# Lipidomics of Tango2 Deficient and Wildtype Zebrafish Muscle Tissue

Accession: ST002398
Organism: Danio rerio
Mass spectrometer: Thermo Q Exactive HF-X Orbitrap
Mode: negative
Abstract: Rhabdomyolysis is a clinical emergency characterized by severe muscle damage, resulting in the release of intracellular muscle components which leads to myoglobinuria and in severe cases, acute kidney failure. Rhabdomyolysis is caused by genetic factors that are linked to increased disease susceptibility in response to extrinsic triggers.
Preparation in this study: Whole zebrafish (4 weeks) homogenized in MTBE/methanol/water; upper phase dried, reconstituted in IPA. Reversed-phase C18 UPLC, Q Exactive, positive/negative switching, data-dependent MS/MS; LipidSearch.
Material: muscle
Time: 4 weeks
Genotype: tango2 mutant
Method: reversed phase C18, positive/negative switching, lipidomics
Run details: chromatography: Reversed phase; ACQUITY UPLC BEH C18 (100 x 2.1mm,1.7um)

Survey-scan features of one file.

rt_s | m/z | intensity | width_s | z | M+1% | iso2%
824 | 1483.972 | 1.6e6 | 13 | 1 | 98 | 60
824 | 1457.951 | 1.3e6 | 32 | 1 | 81 | -
824 | 1034.819 | 1.2e6 | 5 | 1 | 90 | -
824 | 1042.821 | 5.5e5 | 8 | - | - | -
824 | 899.880 | 4.1e5 | 7 | - | - | -
826 | 808.742 | 2.5e6 | 12 | 1 | 62 | 18
826 | 1014.788 | 1.2e6 | 7 | - | - | -
826 | 1013.783 | 1.2e6 | 7 | - | - | -
826 | 1547.994 | 9.4e5 | 31 | 1 | 61 | -
826 | 984.764 | 5.7e5 | 5 | - | - | -
826 | 1427.966 | 3.3e5 | 8 | - | - | -
826 | 1537.945 | 3.0e5 | 9 | - | - | -
827 | 722.669 | 5.4e6 | 7 | 1 | 48 | 14
827 | 676.663 | 3.9e6 | 7 | 1 | 44 | -
827 | 912.754 | 1.6e6 | 7 | - | - | -
827 | 1395.936 | 1.6e6 | 13 | 1 | 74 | -
827 | 712.639 | 6.3e5 | 5 | - | - | -
827 | 694.674 | 3.2e5 | 9 | - | - | -
827 | 361.009 | 3.1e5 | 11 | - | - | -
827 | 339.200 | 3.0e5 | 7 | - | - | -
827 | 309.174 | 2.8e5 | 8 | - | - | -
828 | 958.751 | 2.8e6 | 11 | 1 | 67 | 21
828 | 804.578 | 2.8e6 | 101 | - | - | -
828 | 866.749 | 2.0e6 | 7 | - | - | -
828 | 898.729 | 1.2e6 | 15 | 1 | 52 | -
828 | 896.757 | 1.1e6 | 8 | 1 | 63 | -
828 | 932.738 | 8.8e5 | 11 | 1 | 54 | -
828 | 778.563 | 8.0e5 | 124 | - | - | -
828 | 883.537 | 7.4e5 | 44 | - | - | -
828 | 738.701 | 5.6e5 | 9 | - | - | -
828 | 767.546 | 5.2e5 | 13 | - | - | -
828 | 864.576 | 4.8e5 | 40 | - | - | -
828 | 793.561 | 4.8e5 | 15 | - | - | -
828 | 831.598 | 4.5e5 | 39 | - | - | -
828 | 917.891 | 3.9e5 | 7 | - | - | -
830 | 1453.977 | 2.2e6 | 11 | 1 | 83 | -
830 | 1509.986 | 7.6e5 | 12 | 1 | 90 | -
830 | 218.857 | 7.1e5 | 17 | - | - | -
830 | 913.898 | 5.1e5 | 7 | - | - | -
830 | 1547.888 | 4.6e5 | 9 | - | - | -
830 | 929.771 | 4.6e5 | 9 | - | - | -
830 | 1199.352 | 4.3e5 | 15 | - | - | -
831 | 966.792 | 2.8e6 | 7 | 1 | 64 | -
831 | 1198.851 | 6.0e5 | 8 | - | - | -
831 | 730.620 | 4.0e5 | 15 | - | - | -
832 | 710.474 | 1.0e6 | 12 | 2 | 82 | -
832 | 1167.728 | 7.9e5 | 35 | 1 | 55 | -
832 | 633.657 | 7.6e5 | 29 | - | - | -
832 | 992.806 | 6.3e5 | 7 | - | - | -
832 | 940.778 | 6.2e5 | 8 | - | - | -
832 | 1161.843 | 5.4e5 | 8 | - | - | -
832 | 1173.844 | 5.2e5 | 11 | 2 | 83 | -
834 | 748.488 | 3.2e6 | 13 | 2 | 106 | -
834 | 863.510 | 1.6e6 | 12 | - | - | -
834 | 218.850 | 1.5e6 | 35 | - | - | -
834 | 862.586 | 1.2e6 | 17 | - | - | -
834 | 729.485 | 6.7e5 | 33 | 2 | 59 | -
834 | 1165.714 | 5.2e5 | 13 | 1 | 82 | -
834 | 1212.359 | 4.1e5 | 12 | - | - | -
834 | 599.050 | 3.2e5 | 41 | - | - | -
835 | 1186.852 | 8.5e5 | 8 | 2 | 114 | -
835 | 863.602 | 6.5e5 | 8 | - | - | -
835 | 921.718 | 3.8e5 | 8 | - | - | -
835 | 229.937 | 3.4e5 | 16 | - | - | -
836 | 873.868 | 1.2e6 | 5 | 1 | 51 | -
836 | 761.494 | 1.2e6 | 17 | 2 | 69 | -
836 | 717.982 | 6.8e5 | 8 | - | - | -
836 | 743.543 | 4.4e5 | 41 | - | - | -
836 | 341.109 | 3.9e5 | 12 | - | - | -
836 | 365.003 | 3.3e5 | 63 | - | - | -
836 | 907.193 | 3.2e5 | 15 | - | - | -
836 | 737.690 | 3.1e5 | 7 | - | - | -
838 | 998.781 | 2.2e6 | 7 | 1 | 43 | -
838 | 722.706 | 5.6e5 | 7 | - | - | -
838 | 776.560 | 5.4e5 | 36 | - | - | -
838 | 864.513 | 4.9e5 | 12 | - | - | -
838 | 772.588 | 3.9e5 | 20 | - | - | -
839 | 861.680 | 4.7e6 | 7 | - | - | -
839 | 1523.996 | 3.8e6 | 33 | 1 | 87 | 54
839 | 843.856 | 2.1e6 | 7 | 1 | 62 | 24
839 | 822.759 | 2.0e6 | 7 | 1 | 54 | -
839 | 864.529 | 5.9e5 | 12 | - | - | -
839 | 605.626 | 4.5e5 | 27 | - | - | -
839 | 878.078 | 4.5e5 | 21 | - | - | -
840 | 972.767 | 4.8e6 | 7 | 1 | 59 | 22
840 | 1435.968 | 2.8e6 | 16 | 1 | 95 | -
840 | 912.744 | 2.5e6 | 7 | 1 | 39 | -
840 | 1409.954 | 1.1e6 | 19 | 1 | 90 | -
840 | 717.485 | 8.1e5 | 39 | - | - | -
840 | 736.684 | 6.2e5 | 9 | - | - | -
840 | 716.526 | 3.8e5 | 19 | - | - | -
840 | 1213.368 | 3.7e5 | 7 | - | - | -
840 | 332.996 | 2.9e5 | 16 | - | - | -
842 | 1461.984 | 2.7e6 | 15 | 1 | 88 | -
842 | 946.752 | 2.0e6 | 7 | 1 | 73 | -
842 | 619.642 | 1.0e6 | 16 | 1 | 43 | -
842 | 886.730 | 7.6e5 | 5 | - | - | -
842 | 1550.009 | 4.5e5 | 32 | - | - | -
842 | 848.549 | 3.9e5 | 13 | - | - | -
842 | 702.516 | 3.1e5 | 13 | - | - | -
843 | 1485.987 | 1.6e6 | 15 | 1 | 87 | 71
843 | 730.489 | 6.3e5 | 28 | - | - | -
843 | 390.871 | 4.9e5 | 77 | - | - | -
843 | 420.990 | 3.2e5 | 13 | - | - | -
843 | 309.174 | 2.7e5 | 17 | - | - | -
843 | 879.596 | 2.6e5 | 7 | - | - | -
843 | 373.009 | 2.6e5 | 15 | - | - | -
844 | 1397.951 | 1.6e6 | 13 | 1 | 76 | -
844 | 748.618 | 1.2e6 | 5 | 1 | 55 | -
844 | 1511.998 | 6.9e5 | 16 | - | - | -
844 | 806.588 | 4.4e5 | 15 | - | - | -
846 | 1455.990 | 2.0e6 | 11 | 1 | 79 | -
846 | 862.552 | 4.8e5 | 12 | - | - | -
846 | 733.484 | 3.6e5 | 11 | - | - | -
847 | 816.577 | 6.0e5 | 15 | - | - | -
847 | 740.524 | 5.6e5 | 48 | - | - | -
847 | 223.028 | 4.2e5 | 164 | - | - | -
847 | 943.945 | 3.7e5 | 13 | - | - | -
847 | 216.983 | 3.7e5 | 101 | - | - | -
847 | 911.146 | 3.6e5 | 7 | - | - | -
847 | 818.595 | 3.6e5 | 9 | - | - | -
847 | 1175.858 | 3.3e5 | 19 | 2 | 170 | -
847 | 733.517 | 3.0e5 | 13 | - | - | -
848 | 711.983 | 8.2e5 | 25 | - | - | -
848 | 1483.011 | 7.2e5 | 16 | - | - | -
848 | 767.546 | 7.1e5 | 28 | - | - | -
848 | 768.556 | 5.8e5 | 23 | - | - | -
848 | 1188.863 | 5.4e5 | 16 | - | - | -
848 | 1765.950 | 3.8e5 | 25 | - | - | -
848 | 1365.980 | 3.6e5 | 25 | - | - | -
848 | 775.550 | 3.4e5 | 8 | - | - | -
848 | 1551.012 | 3.2e5 | 13 | - | - | -
848 | 867.085 | 2.9e5 | 7 | - | - | -
848 | 530.052 | 2.7e5 | 11 | - | - | -
850 | 885.552 | 1.2e6 | 19 | 1 | 45 | -
850 | 1411.965 | 1.1e6 | 28 | - | - | -
850 | 764.524 | 9.9e5 | 25 | 1 | 58 | -
850 | 792.555 | 9.8e5 | 21 | - | - | -
850 | 884.713 | 7.2e5 | 5 | - | - | -
850 | 876.576 | 6.4e5 | 37 | - | - | -
850 | 1513.005 | 6.2e5 | 12 | - | - | -
850 | 827.564 | 5.5e5 | 24 | - | - | -
850 | 385.009 | 4.7e5 | 104 | - | - | -
850 | 986.782 | 4.6e5 | 7 | 1 | 63 | -
850 | 718.539 | 4.5e5 | 36 | - | - | -
850 | 634.660 | 4.1e5 | 27 | - | - | -
850 | 1429.979 | 3.5e5 | 9 | - | - | -
850 | 415.017 | 3.4e5 | 23 | - | - | -
850 | 491.049 | 3.4e5 | 11 | - | - | -
851 | 833.615 | 4.8e5 | 17 | - | - | -
851 | 793.066 | 4.5e5 | 21 | - | - | -
851 | 866.121 | 3.3e5 | 15 | - | - | -
852 | 863.545 | 1.7e6 | 8 | - | - | -
852 | 750.504 | 1.5e6 | 17 | 2 | 95 | -
852 | 750.702 | 1.3e6 | 5 | - | - | -
852 | 232.932 | 6.6e5 | 44 | - | - | -
852 | 1507.013 | 3.5e5 | 12 | - | - | -
852 | 907.192 | 3.1e5 | 19 | - | - | -
854 | 737.496 | 5.4e6 | 19 | 2 | 83 | -
854 | 1503.017 | 3.2e6 | 29 | - | - | -
854 | 1527.016 | 1.3e6 | 33 | - | - | -
854 | 711.479 | 1.0e6 | 23 | - | - | -
854 | 1412.972 | 6.8e5 | 26 | - | - | -
854 | 1176.866 | 5.6e5 | 15 | - | - | -
854 | 861.617 | 4.5e5 | 23 | - | - | -
854 | 1163.854 | 4.1e5 | 11 | 2 | 125 | -
855 | 231.932 | 5.3e6 | 101 | - | - | -
855 | 718.490 | 7.9e5 | 23 | 2 | 78 | -
855 | 1189.368 | 5.7e5 | 20 | 2 | 96 | -
855 | 1168.730 | 4.4e5 | 21 | - | - | -
855 | 299.919 | 3.6e5 | 7 | - | - | -
855 | 705.982 | 3.6e5 | 9 | - | - | -
856 | 862.528 | 5.1e5 | 12 | - | - | -
856 | 881.520 | 2.7e5 | 12 | - | - | -
858 | 1437.984 | 2.2e6 | 25 | 1 | 76 | -
858 | 762.507 | 1.3e6 | 29 | - | - | -
858 | 915.913 | 9.8e5 | 7 | - | - | -
858 | 800.547 | 7.0e5 | 29 | - | - | -
858 | 770.573 | 5.3e5 | 29 | - | - | -
858 | 264.990 | 3.1e5 | 13 | - | - | -
859 | 1528.024 | 8.0e5 | 25 | 1 | 61 | -
859 | 763.006 | 5.4e5 | 13 | - | - | -
859 | 861.055 | 5.0e5 | 188 | - | - | -
859 | 1566.969 | 3.1e5 | 5 | - | - | -
860 | 440.996 | 4.6e5 | 160 | - | - | -
860 | 743.496 | 4.3e5 | 11 | 2 | 78 | -
860 | 229.937 | 4.1e5 | 33 | - | - | -
860 | 676.708 | 4.1e5 | 5 | - | - | -
860 | 511.037 | 3.5e5 | 61 | - | - | -
860 | 809.101 | 3.4e5 | 33 | - | - | -
860 | 332.997 | 3.2e5 | 28 | - | - | -
862 | 1463.998 | 2.0e6 | 25 | 1 | 86 | -
862 | 1169.743 | 6.5e5 | 41 | 1 | 59 | -
862 | 281.248 | 4.1e5 | 87 | - | - | -
862 | 361.009 | 3.0e5 | 60 | - | - | -
862 | 792.472 | 2.8e5 | 12 | - | - | -
863 | 725.495 | 5.4e6 | 29 | 1 | 40 | -
863 | 885.902 | 1.7e6 | 8 | 1 | 65 | -
863 | 863.505 | 1.3e6 | 7 | - | - | -
863 | 1520.973 | 3.4e5 | 7 | - | - | -
863 | 857.871 | 3.4e5 | 9 | - | - | -
864 | 1000.799 | 6.7e5 | 8 | 1 | 85 | -
866 | 712.989 | 1.2e6 | 20 | - | - | -
866 | 1489.003 | 8.4e5 | 20 | 1 | 90 | 71
866 | 681.046 | 8.3e5 | 149 | - | - | -
866 | 662.693 | 5.3e5 | 12 | - | - | -
866 | 733.483 | 4.5e5 | 21 | - | - | -
866 | 673.484 | 3.8e5 | 9 | - | - | -
866 | 867.087 | 3.4e5 | 20 | - | - | -
866 | 679.473 | 2.8e5 | 17 | - | - | -
866 | 235.926 | 2.7e5 | 16 | - | - | -
866 | 417.033 | 2.6e5 | 17 | - | - | -
867 | 725.998 | 4.1e6 | 21 | 2 | 53 | -
867 | 1458.009 | 1.2e6 | 15 | 1 | 85 | 41
867 | 1399.964 | 1.2e6 | 17 | 1 | 88 | -
867 | 731.500 | 1.0e6 | 33 | 2 | 65 | -
867 | 1413.982 | 6.3e5 | 28 | 1 | 84 | -
867 | 647.674 | 4.6e5 | 12 | - | - | -
867 | 536.795 | 3.8e5 | 15 | - | - | -
867 | 365.003 | 3.2e5 | 47 | - | - | -
867 | 697.482 | 2.9e5 | 37 | - | - | -
868 | 1504.025 | 2.7e6 | 12 | 1 | 77 | -
868 | 1483.015 | 6.2e5 | 5 | 1 | 117 | 83
868 | 207.139 | 3.2e5 | 34 | - | - | -
870 | 712.489 | 1.2e6 | 21 | - | - | -
870 | 661.689 | 1.0e6 | 15 | - | - | -
870 | 1177.872 | 4.5e5 | 9 | - | - | -
871 | 738.503 | 2.9e6 | 38 | - | - | -
871 | 1439.996 | 1.6e6 | 29 | 1 | 66 | -
872 | 863.587 | 5.5e5 | 16 | - | - | -
872 | 862.521 | 4.5e5 | 8 | - | - | -
872 | 1530.038 | 4.2e5 | 8 | - | - | -
874 | 719.497 | 4.6e5 | 15 | 2 | 89 | -
874 | 323.012 | 3.1e5 | 17 | - | - | -
875 | 739.006 | 2.7e6 | 20 | 2 | 51 | -
875 | 218.848 | 1.1e6 | 25 | - | - | -
875 | 751.510 | 9.8e5 | 9 | 2 | 64 | -
875 | 925.753 | 9.5e5 | 7 | - | - | -
875 | 540.037 | 5.2e5 | 65 | - | - | -
876 | 341.109 | 6.3e5 | 13 | - | - | -
876 | 675.704 | 5.9e5 | 33 | - | - | -
876 | 878.497 | 3.9e5 | 15 | - | - | -
876 | 599.050 | 3.8e5 | 68 | - | - | -
876 | 324.990 | 3.8e5 | 12 | - | - | -
877 | 863.528 | 2.1e6 | 17 | - | - | -
877 | 390.999 | 6.4e5 | 115 | - | - | -
877 | 1365.980 | 4.3e5 | 52 | - | - | -
877 | 351.994 | 2.8e5 | 29 | - | - | -
879 | 381.015 | 2.6e5 | 11 | - | - | -
880 | 957.964 | 7.7e5 | 7 | - | - | -
880 | 752.519 | 4.2e5 | 12 | - | - | -
881 | 1466.008 | 1.1e6 | 39 | 1 | 89 | -
881 | 732.506 | 7.0e5 | 39 | 2 | 65 | -
881 | 1421.949 | 3.0e5 | 9 | 1 | 101 | -
881 | 856.566 | 2.9e5 | 11 | - | - | -
881 | 519.025 | 2.8e5 | 11 | - | - | -
883 | 706.489 | 4.9e5 | 129 | - | - | -
883 | 722.483 | 4.0e5 | 21 | - | - | -
883 | 695.467 | 3.8e5 | 15 | - | - | -
884 | 927.950 | 1.4e6 | 7 | 1 | 69 | -
884 | 713.495 | 8.4e5 | 35 | - | - | -
884 | 837.549 | 5.0e5 | 17 | 1 | 62 | -
884 | 1459.014 | 4.9e5 | 9 | 1 | 73 | -
884 | 491.049 | 4.4e5 | 37 | - | - | -
884 | 733.516 | 3.6e5 | 21 | - | - | -
884 | 792.470 | 3.5e5 | 11 | - | - | -
886 | 1506.038 | 1.1e6 | 15 | 1 | 63 | -
886 | 717.751 | 7.1e5 | 9 | - | - | -
886 | 746.484 | 3.2e5 | 8 | - | - | -
886 | 743.468 | 3.1e5 | 12 | - | - | -
887 | 1427.998 | 3.8e6 | 16 | 1 | 73 | -
887 | 791.546 | 1.2e6 | 11 | - | - | -
887 | 863.555 | 1.2e6 | 8 | - | - | -
887 | 764.524 | 1.2e6 | 7 | 1 | 49 | -
887 | 766.543 | 1.1e6 | 13 | 1 | 51 | -
887 | 218.851 | 8.6e5 | 12 | - | - | -
887 | 768.556 | 7.5e5 | 15 | - | - | -
887 | 883.538 | 7.4e5 | 9 | - | - | -
887 | 746.519 | 6.5e5 | 31 | - | - | -
887 | 1496.969 | 5.0e5 | 16 | - | - | -
887 | 886.555 | 4.6e5 | 16 | - | - | -
887 | 325.184 | 4.4e5 | 11 | - | - | -
887 | 1492.028 | 4.2e5 | 16 | - | - | -
887 | 1527.018 | 3.4e5 | 8 | - | - | -
888 | 1481.033 | 3.0e6 | 19 | 1 | 50 | -
888 | 850.565 | 2.1e6 | 7 | 1 | 61 | -
888 | 826.562 | 1.5e6 | 7 | 1 | 35 | -
888 | 802.564 | 1.5e6 | 7 | - | - | -
888 | 727.005 | 1.3e6 | 33 | - | - | -
888 | 824.547 | 1.1e6 | 13 | 1 | 59 | -
888 | 800.548 | 1.1e6 | 9 | - | - | -
888 | 876.577 | 9.8e5 | 5 | - | - | -
888 | 742.540 | 9.5e5 | 8 | - | - | -
888 | 1401.981 | 9.3e5 | 17 | 1 | 84 | -
888 | 863.612 | 8.2e5 | 8 | - | - | -
888 | 740.012 | 7.5e5 | 37 | 2 | 139 | -
888 | 301.671 | 6.3e5 | 7 | - | - | -
888 | 1468.027 | 6.3e5 | 49 | - | - | -
888 | 763.512 | 5.8e5 | 21 | - | - | -
888 | 778.562 | 5.4e5 | 31 | - | - | -
888 | 1415.998 | 4.4e5 | 15 | - | - | -
888 | 730.621 | 3.1e5 | 16 | - | - | -
888 | 889.069 | 3.0e5 | 20 | - | - | -
890 | 301.689 | 6.6e5 | 39 | - | - | -
890 | 699.500 | 3.4e5 | 13 | - | - | -
890 | 358.994 | 2.8e5 | 12 | - | - | -
890 | 1003.281 | 2.8e5 | 12 | - | - | -
890 | 533.800 | 2.6e5 | 7 | - | - | -
891 | 823.055 | 4.3e5 | 8 | - | - | -
891 | 719.500 | 3.2e5 | 21 | - | - | -
892 | 713.998 | 7.0e5 | 15 | - | - | -
892 | 561.052 | 2.6e5 | 13 | - | - | -
894 | 218.855 | 1.4e6 | 43 | - | - | -
894 | 727.508 | 7.3e5 | 23 | - | - | -
894 | 689.718 | 4.7e5 | 21 | - | - | -
894 | 707.498 | 2.7e5 | 15 | - | - | -
895 | 703.735 | 8.8e5 | 20 | 1 | 47 | -
895 | 539.031 | 4.3e5 | 120 | - | - | -
896 | 864.547 | 6.2e5 | 15 | - | - | -
896 | 332.996 | 4.4e5 | 12 | - | - | -
896 | 923.164 | 3.4e5 | 20 | - | - | -
896 | 412.012 | 2.9e5 | 17 | - | - | -
898 | 862.625 | 1.8e6 | 13 | 1 | 29 | -
898 | 1765.953 | 5.1e5 | 132 | - | - | -
898 | 809.100 | 3.3e5 | 9 | - | - | -
898 | 878.594 | 3.1e5 | 7 | - | - | -
899 | 218.849 | 7.5e5 | 31 | - | - | -
899 | 911.145 | 4.6e5 | 144 | - | - | -
899 | 224.827 | 4.1e5 | 29 | - | - | -
900 | 203.799 | 2.7e5 | 24 | - | - | -
902 | 1424.972 | 4.1e5 | 15 | - | - | -
903 | 471.024 | 4.7e5 | 217 | - | - | -
903 | 1415.999 | 4.6e5 | 9 | - | - | -
903 | 405.015 | 4.3e5 | 87 | - | - | -
903 | 1469.033 | 3.9e5 | 25 | - | - | -
903 | 324.990 | 3.2e5 | 76 | - | - | -
904 | 862.540 | 7.3e5 | 13 | - | - | -
904 | 718.755 | 3.5e5 | 13 | - | - | -
904 | 792.470 | 3.2e5 | 9 | - | - | -
904 | 856.565 | 3.1e5 | 13 | - | - | -
904 | 519.025 | 2.9e5 | 25 | - | - | -
906 | 969.995 | 1.0e6 | 7 | 1 | 87 | -
906 | 867.085 | 3.5e5 | 11 | - | - | -
906 | 1666.963 | 3.4e5 | 12 | - | - | -
906 | 499.020 | 3.4e5 | 13 | - | - | -
906 | 295.000 | 2.6e5 | 16 | - | - | -
907 | 1457.032 | 1.1e6 | 20 | - | - | -
907 | 1442.012 | 8.4e5 | 39 | 1 | 58 | -
907 | 714.501 | 5.6e5 | 45 | - | - | -
907 | 395.011 | 3.4e5 | 79 | - | - | -
908 | 1403.999 | 2.0e6 | 15 | 1 | 81 | -
908 | 746.485 | 4.9e5 | 16 | - | - | -
908 | 1508.051 | 4.4e5 | 28 | - | - | -
908 | 673.484 | 4.2e5 | 7 | - | - | -
908 | 998.065 | 3.1e5 | 8 | - | - | -
910 | 1430.012 | 1.8e6 | 44 | 1 | 72 | -
910 | 915.879 | 6.8e5 | 5 | - | - | -
910 | 759.799 | 6.7e5 | 32 | - | - | -
910 | 1483.044 | 5.8e5 | 60 | 1 | 71 | -
910 | 1416.999 | 4.3e5 | 15 | - | - | -
910 | 699.499 | 4.1e5 | 12 | - | - | -
910 | 248.922 | 2.8e5 | 20 | - | - | -
912 | 301.674 | 5.7e5 | 17 | - | - | -
912 | 823.074 | 4.5e5 | 33 | - | - | -
914 | 257.820 | 1.6e6 | 40 | - | - | -
914 | 221.843 | 1.3e6 | 70 | - | - | -
914 | 861.623 | 5.0e5 | 28 | - | - | -
914 | 263.889 | 3.6e5 | 112 | - | - | -
914 | 872.108 | 3.2e5 | 13 | - | - | -
914 | 283.945 | 3.1e5 | 37 | - | - | -
914 | 701.996 | 3.1e5 | 11 | - | - | -
915 | 731.767 | 4.0e5 | 21 | - | - | -
915 | 223.839 | 3.8e5 | 48 | - | - | -
915 | 923.164 | 3.6e5 | 33 | - | - | -
915 | 600.054 | 3.1e5 | 12 | - | - | -
916 | 813.072 | 6.6e5 | 25 | - | - | -
916 | 207.836 | 5.7e5 | 75 | - | - | -
916 | 809.100 | 4.0e5 | 23 | - | - | -
916 | 793.066 | 3.8e5 | 39 | - | - | -
916 | 842.059 | 3.3e5 | 12 | - | - | -
916 | 561.052 | 3.0e5 | 19 | - | - | -
916 | 216.989 | 2.8e5 | 16 | - | - | -
916 | 323.012 | 2.8e5 | 7 | - | - | -
918 | 862.580 | 1.1e6 | 11 | - | - | -
918 | 218.858 | 1.0e6 | 19 | - | - | -
918 | 745.783 | 8.6e5 | 23 | - | - | -
918 | 541.027 | 3.0e5 | 28 | - | - | -
919 | 235.926 | 3.2e5 | 71 | - | - | -
920 | 255.823 | 1.4e6 | 78 | - | - | -
920 | 862.529 | 5.6e5 | 20 | - | - | -
920 | 205.839 | 5.5e5 | 39 | - | - | -
920 | 824.546 | 4.6e5 | 21 | - | - | -
920 | 332.997 | 3.5e5 | 97 | - | - | -
920 | 361.009 | 2.7e5 | 21 | - | - | -
922 | 862.631 | 1.6e6 | 15 | - | - | -
922 | 222.830 | 3.6e5 | 65 | - | - | -
923 | 259.816 | 7.3e5 | 24 | - | - | -
923 | 301.670 | 5.0e5 | 8 | - | - | -
923 | 301.692 | 4.8e5 | 11 | - | - | -
923 | 344.996 | 3.7e5 | 86 | - | - | -
